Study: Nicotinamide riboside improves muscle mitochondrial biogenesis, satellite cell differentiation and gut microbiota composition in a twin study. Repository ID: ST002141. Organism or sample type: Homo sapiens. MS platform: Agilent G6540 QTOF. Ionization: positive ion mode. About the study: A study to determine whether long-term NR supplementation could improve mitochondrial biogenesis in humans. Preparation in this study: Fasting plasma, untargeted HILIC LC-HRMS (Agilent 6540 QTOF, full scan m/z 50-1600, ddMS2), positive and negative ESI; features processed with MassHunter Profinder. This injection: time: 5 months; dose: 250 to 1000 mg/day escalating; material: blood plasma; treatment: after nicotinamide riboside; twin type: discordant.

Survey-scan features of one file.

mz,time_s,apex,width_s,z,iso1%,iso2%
357.688,130,8.0e2,5,-,-,-
243.207,130,5.4e2,11,-,-,-
675.675,130,4.9e2,35,-,-,-
386.123,130,4.6e2,20,-,-,-
156.111,130,4.6e2,7,-,-,-
123.055,130,4.4e2,10,-,-,-
119.088,130,3.9e2,9,-,-,-
408.175,131,5.0e2,7,-,-,-
195.149,131,4.5e2,5,-,-,-
697.338,131,9.2e2,4,-,-,-
139.049,131,6.9e2,11,-,-,-
181.134,131,6.2e2,10,-,-,-
604.381,131,5.7e2,12,-,-,-
410.346,131,5.6e2,9,-,-,-
193.141,131,5.3e2,42,-,-,-
199.180,131,4.9e2,23,-,-,-
172.133,131,4.4e2,4,-,-,-
306.278,131,4.1e2,6,-,-,-
128.071,131,3.7e2,4,-,-,-
245.188,132,1.1e3,4,-,-,-
318.180,132,5.0e2,5,-,-,-
227.174,133,1.3e3,10,-,-,-
266.222,133,7.9e2,2,-,-,-
528.430,133,4.0e2,4,-,-,-
378.323,134,9.7e2,9,-,-,-
498.260,134,9.7e2,4,-,-,-
349.291,134,4.1e2,4,-,-,-
89.059,134,3.7e2,9,-,-,-
271.093,134,9.8e2,5,-,-,-
477.279,134,9.1e2,6,-,-,-
234.222,134,5.2e2,3,-,-,-
786.606,134,4.5e2,6,-,-,-
365.342,134,4.3e2,5,-,-,-
325.200,134,4.2e2,9,-,-,-
153.138,134,4.0e2,13,-,-,-
226.179,135,6.5e2,6,-,-,-
702.536,135,6.4e2,19,-,-,-
156.113,135,5.8e2,35,-,-,-
157.170,135,4.4e2,26,-,-,-
309.225,135,4.1e2,6,-,-,-
159.065,136,7.2e2,6,-,-,-
422.347,136,4.4e2,6,-,-,-
296.150,136,1.7e3,5,-,-,-
452.277,136,8.8e2,4,-,-,-
90.091,136,7.2e2,6,-,-,-
784.580,136,4.5e2,17,-,-,-
280.236,137,5.6e2,6,-,-,-
172.956,137,5.1e2,19,-,-,-
168.120,137,5.0e2,4,-,-,-
181.135,137,4.8e2,9,-,-,-
136.049,137,4.4e2,14,-,-,-
288.229,137,4.3e2,3,-,-,-
454.369,137,4.0e2,4,-,-,-
354.338,137,3.9e2,10,-,-,-
384.347,137,1.5e3,98,-,-,-
199.131,137,8.2e2,15,-,-,-
182.985,137,5.5e2,15,-,-,-
498.400,137,4.3e2,8,-,-,-
565.567,138,6.9e2,14,-,-,-
237.234,138,6.7e2,13,-,-,-
158.963,138,4.6e2,21,-,-,-
312.326,139,9.7e2,21,1,28,-
239.150,139,7.3e2,14,-,-,-
203.065,139,6.1e2,5,-,-,-
312.161,139,5.4e2,3,-,-,-
272.234,140,7.8e2,4,-,-,-
440.376,140,5.2e2,9,-,-,-
365.345,140,4.4e2,6,-,-,-
716.548,141,4.4e2,6,-,-,-
196.127,141,3.8e2,7,-,-,-
760.580,141,6.1e2,21,-,-,-
708.497,141,4.6e2,15,-,-,-
454.377,141,4.1e2,5,-,-,-
250.144,142,8.1e2,4,-,-,-
227.154,142,6.9e2,7,-,-,-
131.162,142,5.4e2,17,-,-,-
394.313,142,5.0e2,4,-,-,-
585.480,142,3.9e2,12,-,-,-
226.183,142,8.5e2,15,-,-,-
484.303,142,6.4e2,5,-,-,-
484.410,142,3.8e2,6,-,-,-
672.525,143,6.0e2,10,-,-,-
288.230,143,5.1e2,5,-,-,-
710.206,143,5.0e2,26,-,-,-
528.413,143,3.7e2,5,-,-,-
266.221,144,5.4e2,6,-,-,-
111.092,144,4.5e2,37,-,-,-
208.134,144,4.0e2,13,-,-,-
364.146,144,3.7e2,5,-,-,-
199.127,144,7.0e2,3,-,-,-
604.383,144,6.6e2,20,-,-,-
732.549,144,4.1e2,4,-,-,-
679.510,145,5.5e2,44,-,-,-
181.170,145,5.0e2,20,-,-,-
688.520,145,4.4e2,46,-,-,-
340.350,145,4.4e2,7,-,-,-
289.294,145,3.7e2,5,-,-,-
664.457,145,1.3e3,32,-,-,-
114.054,145,9.1e2,10,-,-,-
336.318,145,8.9e2,6,-,-,-
157.134,145,5.9e2,31,-,-,-
142.097,145,4.9e2,20,-,-,-
300.202,146,5.5e2,7,-,-,-
172.098,146,5.2e2,7,-,-,-
498.403,146,4.2e2,6,-,-,-
155.117,146,4.2e2,4,-,-,-
153.102,146,4.0e2,6,-,-,-
214.182,147,5.6e2,13,-,-,-
601.471,147,4.8e2,20,-,-,-
208.170,147,4.6e2,9,-,-,-
243.209,147,8.1e2,15,-,-,-
290.284,147,6.0e2,6,-,-,-
319.285,147,5.5e2,22,-,-,-
408.331,147,5.1e2,13,-,-,-
222.112,147,3.8e2,13,-,-,-
440.384,148,5.0e2,5,-,-,-
365.345,148,4.5e2,7,-,-,-
158.067,148,3.8e2,10,-,-,-
146.117,148,6.5e2,7,-,-,-
251.183,148,5.4e2,9,-,-,-
148.112,148,4.9e2,12,-,-,-
223.217,148,4.5e2,45,-,-,-
89.060,148,4.5e2,8,-,-,-
226.177,149,7.6e2,9,-,-,-
391.285,149,7.1e2,32,-,-,-
283.178,149,4.0e2,6,-,-,-
319.288,150,5.2e2,5,-,-,-
266.173,150,4.9e2,18,-,-,-
162.128,150,4.7e2,29,-,-,-
396.355,150,4.1e2,8,-,-,-
193.142,150,5.7e2,23,-,-,-
645.495,150,4.4e2,9,-,-,-
336.315,151,1.2e3,31,-,-,-
158.117,151,8.4e2,3,-,-,-
262.253,151,5.8e2,6,-,-,-
354.336,151,5.5e2,5,-,-,-
234.219,151,5.5e2,6,-,-,-
466.317,151,4.7e2,6,-,-,-
406.332,151,4.2e2,4,-,-,-
585.474,151,4.0e2,15,-,-,-
448.305,152,5.2e2,7,-,-,-
454.372,152,4.5e2,4,-,-,-
235.133,152,4.0e2,4,-,-,-
112.038,152,3.9e2,5,-,-,-
378.324,152,7.9e2,19,-,-,-
195.151,152,5.4e2,4,-,-,-
381.345,152,4.7e2,13,-,-,-
369.346,152,4.1e2,11,-,-,-
472.374,152,4.1e2,20,-,-,-
260.149,153,1.3e3,4,-,-,-
243.288,153,1.0e3,17,-,-,-
115.086,153,6.3e2,6,-,-,-
79.990,153,3.8e2,15,-,-,-
330.099,153,3.7e2,13,-,-,-
428.382,153,7.1e2,30,-,-,-
364.141,153,4.0e2,13,-,-,-
484.402,153,3.8e2,5,-,-,-
344.228,153,3.7e2,7,-,-,-
122.081,154,1.2e3,13,-,-,-
707.490,154,8.0e2,67,-,-,-
615.486,154,6.2e2,10,-,-,-
346.131,154,5.8e2,7,-,-,-
114.128,154,4.9e2,5,-,-,-
746.560,154,3.9e2,22,-,-,-
337.142,155,9.2e2,31,-,-,-
272.233,155,8.2e2,15,-,-,-
279.167,155,7.3e2,4,-,-,-
172.133,155,6.2e2,11,-,-,-
265.118,155,5.3e2,11,-,-,-
782.569,155,4.4e2,18,-,-,-
213.196,155,4.3e2,7,-,-,-
702.532,155,3.8e2,3,-,-,-
228.231,155,3.8e2,4,-,-,-
408.180,155,3.8e2,9,-,-,-
259.013,155,1.3e3,6,-,-,-
382.378,155,7.8e2,17,-,-,-
359.124,155,7.4e2,17,-,-,-
300.042,155,6.7e2,4,-,-,-
142.099,155,4.6e2,4,-,-,-
383.385,155,4.4e2,7,-,-,-
406.328,155,4.3e2,9,-,-,-
759.570,155,4.1e2,9,-,-,-
139.051,155,4.1e2,4,-,-,-
105.042,155,4.1e2,11,-,-,-
190.050,156,1.3e3,4,-,-,-
484.409,156,5.9e2,7,-,-,-
198.158,156,5.1e2,6,-,-,-
313.329,156,5.1e2,10,-,-,-
708.498,156,4.3e2,21,-,-,-
356.080,156,4.0e2,9,-,-,-
237.232,156,7.1e2,17,-,-,-
171.149,156,6.6e2,2,-,-,-
288.227,156,4.9e2,8,-,-,-
153.102,156,4.5e2,4,-,-,-
628.495,157,7.4e2,13,-,-,-
319.284,157,4.5e2,10,-,-,-
425.366,158,9.3e2,15,-,-,-
210.160,158,7.3e2,25,-,-,-
265.114,158,5.7e2,4,-,-,-
251.183,158,4.1e2,3,-,-,-
